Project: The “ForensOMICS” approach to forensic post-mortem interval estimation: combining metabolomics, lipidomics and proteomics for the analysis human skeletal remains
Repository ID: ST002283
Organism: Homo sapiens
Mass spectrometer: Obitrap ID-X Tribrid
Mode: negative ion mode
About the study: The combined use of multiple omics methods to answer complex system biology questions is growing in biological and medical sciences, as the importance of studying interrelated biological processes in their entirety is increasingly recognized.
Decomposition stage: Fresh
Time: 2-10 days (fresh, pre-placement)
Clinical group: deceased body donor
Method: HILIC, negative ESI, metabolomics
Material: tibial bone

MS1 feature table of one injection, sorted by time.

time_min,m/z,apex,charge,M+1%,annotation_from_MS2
9.74,691.5348,4.8e5,-,-,
9.80,909.7360,5.0e5,1,60,
9.80,1005.7926,3.7e5,1,61,
9.80,754.6544,3.4e5,1,53,C45H88NO7-
9.81,965.7242,3.3e5,-,-,
9.82,856.6852,1.3e6,1,48,C49H94NO10-
9.85,879.6894,5.2e5,1,60,
9.86,692.6177,3.5e7,1,49,C43H82NO5-
9.86,682.5893,2.9e6,-,-,
9.86,676.6229,1.7e6,1,48,
9.86,760.6051,1.3e6,1,44,C44H83NNaO7-
9.86,684.5892,1.1e6,1,43,
9.86,709.6075,1.0e6,1,52,
9.86,861.7030,4.8e5,1,51,C48H98N2O8P-
9.90,650.6076,2.6e6,1,46,
9.90,683.5926,1.6e6,-,-,
9.90,983.7676,3.1e5,1,55,
9.91,666.6025,2.2e7,1,45,C41H80NO5-
9.91,656.5738,1.9e6,1,46,
9.91,1009.7885,1.5e6,1,66,
9.91,734.5893,6.9e5,1,44,
9.91,718.6333,3.3e5,1,52,
9.91,780.5780,2.8e5,1,67,
9.92,905.7056,1.9e6,1,61,
9.93,1035.8044,8.7e5,1,70,
9.93,895.6772,3.2e5,-,-,
9.94,873.7038,3.9e5,-,-,
9.98,931.7216,3.2e6,1,64,
9.98,921.6978,4.9e5,1,77,
10.02,967.7787,3.5e5,1,59,
10.02,957.7366,1.6e6,1,68,
10.04,993.7941,2.5e6,1,65,
10.04,1019.8095,1.7e6,1,63,
10.04,706.6334,1.1e6,1,52,
10.06,695.6363,5.9e5,1,26,
10.10,668.6179,9.8e5,1,46,C41H82NO5-
10.14,712.6435,5.6e5,1,44,
10.18,710.6281,3.3e5,1,47,
10.19,664.6231,4.4e5,1,50,
10.19,697.6077,2.9e5,1,49,
